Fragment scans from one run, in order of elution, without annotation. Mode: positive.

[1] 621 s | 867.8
216.9	54
226.8	56
227.0	345
229.0	59
294.9	88
315.2	56
362.9	165
426.1	57
430.9	155
480.6	64
502.9	63
514.9	92
533.1	82
533.3	486
534.3	251
542.4	67
555.9	64
592.2	57
592.3	640
593.3	999
593.7	57
594.2	64
594.3	307
595.3	129
611.4	69
634.9	94
643.3	66
679.6	73
702.9	91
730.3	63
770.8	83
796.8	61
827.4	75
838.8	85
866.1	70
867.5	91

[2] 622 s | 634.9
92.0	48
119.0	75
159.0	407
159.0	54
227.0	708
228.0	103
230.9	48
277.2	51
282.3	57
283.3	59
294.0	48
294.9	230
295.9	63
298.9	52
361.4	48
362.9	999
363.9	117
369.2	55
428.9	55
430.9	739
431.4	57
431.9	121
498.9	105
501.0	63
557.9	48
561.4	52
566.9	130
587.5	55
621.7	58
631.4	50
631.6	68
632.4	87
632.6	55
634.5	46
634.9	101
634.9	84

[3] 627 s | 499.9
105.0	31
159.0	173
161.0	45
184.9	37
185.1	31
227.0	999
227.0	35
227.0	35
228.2	35
245.0	31
252.9	43
294.9	70
295.9	35
335.3	31
362.9	195
364.9	36
409.5	33
430.9	45
431.9	34
432.9	35
442.3	42
450.9	34
495.6	36
496.6	74
496.7	38
497.2	36
497.3	97
497.6	43

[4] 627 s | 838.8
107.3	37
112.7	43
159.0	266
160.0	35
226.7	34
227.0	999
227.3	34
228.0	69
229.0	60
250.9	49
251.2	34
294.9	68
298.9	36
362.9	168
363.9	40
365.0	36
413.3	36
430.9	275
432.8	36
432.9	39
498.9	148
499.9	66
509.3	44
566.9	690
567.9	84
568.9	76
570.9	41
634.9	271
635.9	39
702.9	423
704.9	38
770.2	34
770.9	155
822.5	35
838.7	67
838.8	59

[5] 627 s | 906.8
91.8	48
159.0	104
227.0	999
228.0	51
252.9	51
294.9	101
362.9	203
430.9	187
447.2	58
498.9	131
503.3	98
504.2	46
537.2	137
538.3	135
539.3	54
565.2	167
566.2	84
566.9	81
567.3	52
581.3	81
607.2	49
608.3	47
625.3	159
626.3	79
634.9	289
661.3	53
702.9	120
770.9	177
770.9	47
771.8	57
816.6	63
838.8	128
838.9	46
903.6	450
904.6	293
905.1	48

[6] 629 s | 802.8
158.2	78
159.0	224
218.9	113
227.0	999
228.0	80
257.0	68
278.3	86
294.9	123
362.9	176
364.9	70
401.3	76
430.9	135
431.9	107
432.9	78
434.9	57
443.9	84
498.9	162
502.5	74
530.9	70
548.6	76
624.9	68
634.9	96
637.6	70
641.5	84
666.8	101
702.9	115
763.8	72
770.8	86
771.9	109
781.1	111
799.5	72
799.7	103
802.7	80

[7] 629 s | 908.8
157.0	51
159.0	127
224.4	55
227.0	999
228.0	71
294.9	82
338.3	51
362.9	341
430.9	97
437.2	53
453.5	51
466.3	53
489.2	54
494.6	54
498.9	105
499.9	49
504.3	71
504.9	52
522.2	58
538.3	113
539.3	101
566.2	129
566.9	92
567.9	61
609.3	63
626.3	65
634.9	133
635.3	70
636.4	51
702.9	163
770.8	208
838.9	60
887.5	74
904.6	71
905.6	125
906.6	94

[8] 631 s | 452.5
102.5	60
200.2	56
214.2	53
226.9	60
228.2	101
256.3	105
261.0	66
315.0	62
352.8	60
362.9	54
381.3	161
386.2	54
389.2	65
410.3	59
447.8	60
450.3	66
450.4	63
450.7	54
452.5	999

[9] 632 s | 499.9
60.2	49
159.0	387
175.8	40
178.9	47
227.0	999
228.0	104
240.6	38
294.9	92
354.1	35
362.9	149
363.9	39
364.9	35
388.8	32
430.9	50
431.9	41
452.5	38
457.3	40
468.8	35
496.6	100
496.8	63
497.3	62
497.4	41
497.6	83

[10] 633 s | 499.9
91.0	38
159.0	216
226.3	39
227.0	999
228.0	66
229.0	52
229.6	33
230.0	33
251.2	34
281.2	35
293.0	32
294.9	70
296.0	37
320.9	55
321.9	39
362.9	177
363.9	32
365.0	38
388.9	46
395.2	39
398.0	32
403.2	36
426.5	38
430.9	73
432.8	32
452.5	45
461.2	36
495.6	38
496.3	39
496.5	39
496.6	83
497.4	38
497.6	35
498.1	41

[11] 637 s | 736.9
78.5	60
159.0	86
227.0	999
228.0	71
242.9	54
243.9	65
269.0	56
297.0	59
362.9	275
363.9	155
364.9	54
367.0	54
381.3	56
384.3	53
430.9	377
431.9	138
494.6	59
495.6	60
498.9	252
499.9	78
503.9	60
530.9	68
556.9	38
566.9	164
570.9	57
573.2	54
648.4	57
702.9	41
704.9	50
732.8	44
733.8	83
733.9	53
734.4	87
735.0	65
736.5	45
736.5	105

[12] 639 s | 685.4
97.1	72
130.0	69
159.0	59
201.1	77
227.0	434
227.9	61
235.0	69
242.9	66
243.9	61
315.7	59
362.9	72
378.9	66
403.3	85
417.0	61
430.9	84
459.9	61
493.9	74
498.9	43
530.8	64
549.5	62
571.2	57
583.9	66
596.9	59
618.6	62
619.4	59
619.5	49
620.5	61
635.9	84
682.7	59
683.5	57
683.6	54
685.4	999
685.6	54
685.6	57

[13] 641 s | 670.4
117.4	81
129.0	109
146.6	68
159.0	146
194.1	81
227.0	783
228.0	68
297.3	81
327.9	79
344.2	122
345.3	73
362.9	115
371.2	103
380.2	999
381.2	278
382.2	344
383.2	158
390.2	75
398.2	69
404.3	69
416.0	68
416.2	143
418.2	156
430.9	394
431.9	73
466.8	68
498.9	126
500.9	73
600.5	90
609.3	75
632.5	73
635.0	75
636.4	90
666.4	77
670.4	349
670.6	73

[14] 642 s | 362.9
158.8	51
159.0	456
203.1	56
227.0	999
227.0	78
228.0	52
263.1	52
295.1	49
318.2	53
361.2	46
363.2	62
363.2	42

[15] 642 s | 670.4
107.1	88
122.0	66
152.0	72
154.1	83
159.0	280
227.0	514
228.0	68
229.0	83
234.1	63
294.9	61
311.3	72
344.2	181
362.9	166
371.2	79
374.1	61
380.2	999
380.3	79
381.2	229
382.2	258
383.2	91
398.2	61
416.2	198
417.2	58
418.2	192
430.9	179
465.2	57
466.9	63
498.9	149
517.2	63
566.9	101
666.7	58
667.6	60
668.6	58
668.6	58
670.4	264
670.5	63

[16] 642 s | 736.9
159.0	123
201.0	80
227.0	999
227.0	82
228.0	112
229.0	105
243.9	85
256.3	82
294.9	80
344.1	80
362.9	515
364.9	120
381.3	314
400.0	78
430.9	270
432.9	112
437.2	78
456.9	80
466.5	109
498.9	94
513.3	114
548.7	109
566.9	234
634.9	125
666.8	100
670.6	127
702.9	163
703.9	85
705.0	80
733.5	100
734.0	94
734.5	82
734.6	78
734.7	80
736.5	116
736.6	94

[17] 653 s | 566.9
91.0	48
159.0	287
160.0	50
195.2	33
227.0	999
229.0	32
235.1	57
254.3	37
284.3	49
294.9	207
298.9	41
317.2	33
336.0	36
353.2	32
362.9	989
363.9	118
364.9	36
376.3	32
430.9	496
431.9	38
432.0	32
432.9	87
464.5	39
498.9	42
511.5	32
511.6	32
520.6	36
553.4	32
564.6	44
566.6	169
566.9	42

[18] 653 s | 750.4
227.0	48
362.9	31
693.4	72
694.4	44
709.4	999
710.4	499
711.4	502
712.4	261
713.4	111
750.4	37

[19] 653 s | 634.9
64.6	57
159.0	585
159.0	63
161.0	66
161.1	63
227.0	999
228.0	64
271.9	69
282.3	78
283.3	70
294.9	86
299.0	67
311.3	70
326.3	55
362.9	794
363.0	55
363.9	55
364.5	58
364.9	60
428.0	70
430.9	814
431.9	135
498.9	216
511.3	58
517.9	75
523.2	63
534.6	58
540.6	55
569.4	60
571.8	55
600.4	57
632.6	63
633.0	72
633.1	60
634.7	77
634.9	112

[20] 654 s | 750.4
693.3	34
709.4	999
710.4	554
711.4	518
712.4	198
713.4	39

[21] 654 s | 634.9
91.0	57
146.8	63
157.0	99
159.0	496
160.0	84
206.4	63
225.0	83
227.0	945
228.0	75
228.9	49
235.7	80
294.9	75
297.1	72
362.9	999
363.9	155
364.9	69
366.9	75
417.5	75
430.9	730
431.9	58
432.9	147
451.2	57
498.9	213
559.3	55
566.9	41
568.9	49
569.4	61
598.4	70
631.4	66
632.4	69
632.6	43
633.2	57
634.6	57
634.9	63
634.9	78

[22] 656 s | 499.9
91.0	37
156.8	32
159.0	229
184.9	39
226.5	32
227.0	999
228.0	66
229.0	38
287.3	35
292.3	40
294.9	82
299.2	64
321.9	42
362.9	186
363.9	51
366.9	32
413.3	32
416.8	32
430.9	105
459.4	34
481.4	35
496.6	78
496.8	63
497.3	32

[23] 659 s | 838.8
50.2	33
159.0	169
227.0	999
228.0	82
229.0	44
272.2	33
294.5	48
294.9	43
298.0	34
362.9	191
363.1	34
430.9	154
431.9	72
439.2	37
444.3	34
498.9	124
532.0	33
561.9	49
566.9	402
567.9	41
568.9	60
569.4	35
569.9	34
634.9	217
635.9	43
636.9	38
700.9	37
702.9	301
703.0	33
703.9	56
727.8	35
770.9	136
799.3	62
801.3	42
838.6	65
838.8	47

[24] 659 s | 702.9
49.5	60
77.0	50
82.9	54
119.1	53
147.1	50
159.0	348
161.1	49
173.0	59
227.0	852
228.0	67
261.3	50
289.1	199
292.9	53
294.9	90
305.1	74
309.1	132
345.2	305
346.2	134
361.1	122
362.9	352
363.9	73
402.2	94
404.1	65
417.2	75
421.3	50
430.8	65
430.9	999
432.0	50
432.9	69
444.4	70
477.3	61
498.9	223
499.9	129
566.9	289
634.9	60
648.4	51

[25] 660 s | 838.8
91.0	35
140.2	41
157.0	41
159.0	131
160.0	37
189.8	36
227.0	999
228.0	38
229.0	34
238.6	34
269.8	35
294.9	71
295.0	36
297.0	40
312.2	34
321.9	35
362.9	197
381.3	34
429.4	44
430.9	225
431.9	58
498.9	119
503.1	35
524.9	41
546.5	34
566.9	212
567.9	43
612.4	34
634.9	103
702.9	410
703.9	56
704.9	64
766.6	35
801.6	34
838.6	35
838.8	60

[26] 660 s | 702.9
105.1	48
147.1	81
148.1	46
149.1	72
159.0	482
174.1	42
175.9	42
187.1	51
189.2	53
218.9	45
227.0	850
228.0	107
289.1	180
290.1	50
294.9	122
305.1	49
345.2	283
346.2	134
361.1	106
362.9	233
364.9	63
372.2	45
401.2	162
404.1	50
417.2	96
430.9	999
431.9	66
432.9	58
498.9	257
536.2	61
548.7	50
552.5	43
566.9	183
634.9	49
664.9	44
666.8	46

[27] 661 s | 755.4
695.4	58
709.4	34
710.4	402
711.4	999
712.4	571
713.4	148
714.4	38

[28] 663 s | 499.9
46.5	32
159.0	199
227.0	999
229.0	30
294.9	63
362.9	174
363.9	36
430.9	54
496.6	39
497.4	36
497.6	45

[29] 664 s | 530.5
159.0	138
160.0	81
227.0	489
229.0	74
326.9	79
358.9	70
362.9	127
436.0	96
460.9	70
484.3	88
485.7	65
527.6	68
528.6	81
530.5	999
530.8	77

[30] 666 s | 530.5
159.0	77
226.4	44
227.0	139
247.8	51
268.1	44
294.9	33
296.1	42
301.2	55
319.2	47
362.9	67
430.9	88
481.6	43
507.2	42
527.3	51
528.6	122
528.8	39
530.5	999
530.7	37

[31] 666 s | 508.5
125.1	36
199.9	41
227.0	43
238.1	43
242.9	37
256.3	216
256.5	32
257.3	37
258.6	40
268.3	35
270.3	34
284.3	115
285.3	49
298.3	32
312.3	39
362.9	38
380.2	35
441.3	39
442.3	34
453.0	36
505.3	28
505.5	59
506.3	46
506.5	55
508.3	50
508.5	999

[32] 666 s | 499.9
91.0	36
144.9	31
159.0	238
160.0	72
161.0	36
226.4	36
226.9	38
227.0	999
227.1	33
228.0	56
229.0	32
234.6	31
285.3	31
294.9	84
362.9	240
430.9	74
434.9	33
496.6	61
496.8	35
497.6	32
500.2	34

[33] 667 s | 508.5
159.0	44
227.0	35
229.3	46
248.3	48
256.3	131
257.3	41
265.2	49
271.3	43
283.5	44
284.3	103
284.3	42
285.3	50
299.3	50
301.2	39
305.0	37
322.7	43
323.2	46
340.4	50
371.2	43
422.3	37
430.9	46
441.3	72
465.5	61
506.5	26
506.6	56
508.5	999
508.6	46

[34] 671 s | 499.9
91.0	31
142.1	32
159.0	250
160.0	46
227.0	999
228.0	60
270.3	45
292.9	33
294.9	88
296.9	35
362.9	125
409.2	34
419.2	34
427.0	42
430.9	180
480.5	33
495.6	48
496.6	69
496.8	34
497.3	40
497.4	41
497.6	38
498.1	35
498.4	33
500.0	33

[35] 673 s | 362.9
111.4	71
124.7	85
159.0	714
159.0	82
208.7	70
226.5	53
227.0	999
228.0	47
293.2	64
295.1	79
361.2	59
362.7	64
363.2	79

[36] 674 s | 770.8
116.6	51
159.0	251
227.0	999
227.3	43
228.0	53
237.1	42
245.0	59
261.1	49
263.1	51
294.9	88
348.9	46
362.9	379
390.1	42
430.9	440
431.9	99
434.9	42
473.1	83
498.9	524
499.0	42
499.9	42
500.9	42
530.5	44
548.3	47
563.4	42
566.0	42
566.9	333
567.9	72
568.9	63
634.9	341
635.9	42
635.9	49
702.9	123
712.4	43
741.6	42
767.1	47
770.9	64

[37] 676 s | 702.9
64.7	59
65.8	55
69.1	72
75.4	54
100.3	100
147.1	97
156.2	74
159.0	676
164.1	65
189.2	52
227.0	967
227.8	72
228.0	110
228.9	126
229.6	72
290.1	54
293.0	58
294.9	84
333.2	61
361.6	55
362.9	529
430.8	64
430.9	999
431.9	238
432.9	59
493.7	68
498.9	226
566.9	144
567.9	61
570.4	54
634.1	65
634.9	103
664.9	59
673.4	65
700.8	70
702.9	86

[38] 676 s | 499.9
81.0	38
92.6	31
144.9	34
153.4	37
159.0	202
227.0	999
228.0	59
229.0	41
229.2	37
320.9	39
349.2	34
362.9	184
363.9	31
364.9	42
365.1	40
430.9	114
496.6	117
497.2	37
497.6	76

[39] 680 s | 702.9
53.5	53
85.4	61
91.0	53
138.5	54
159.0	595
161.2	51
174.1	73
188.9	50
206.2	66
218.9	97
227.0	949
227.4	50
227.9	51
262.2	54
294.9	122
345.2	57
362.9	369
363.9	99
364.9	101
402.2	55
406.8	69
430.5	51
430.9	999
431.9	136
498.9	406
499.9	55
500.9	53
551.3	100
566.9	212
589.9	58
634.9	76
635.9	58
663.4	105
665.4	51
685.5	50
700.0	50

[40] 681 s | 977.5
159.0	384
227.0	999
228.0	177
229.0	95
311.2	156
351.1	133
362.9	558
430.9	475
447.9	110
498.9	144
515.2	101
555.2	154
566.9	287
581.2	99
593.2	306
594.2	108
603.3	97
613.2	125
631.3	258
632.3	112
634.9	209
636.2	122
685.4	95
702.9	249
770.9	196
838.8	251
840.9	103
871.5	150
873.5	114
901.5	101
902.5	135
909.6	99
910.6	108
931.5	264
933.5	108
977.5	114

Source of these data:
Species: Cyanobacteria
Acquired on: maXis
Preparation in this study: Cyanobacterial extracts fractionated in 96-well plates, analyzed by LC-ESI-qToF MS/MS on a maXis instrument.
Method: LC-ESI-qToF MS/MS, maXis
Data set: Cyanobacteria
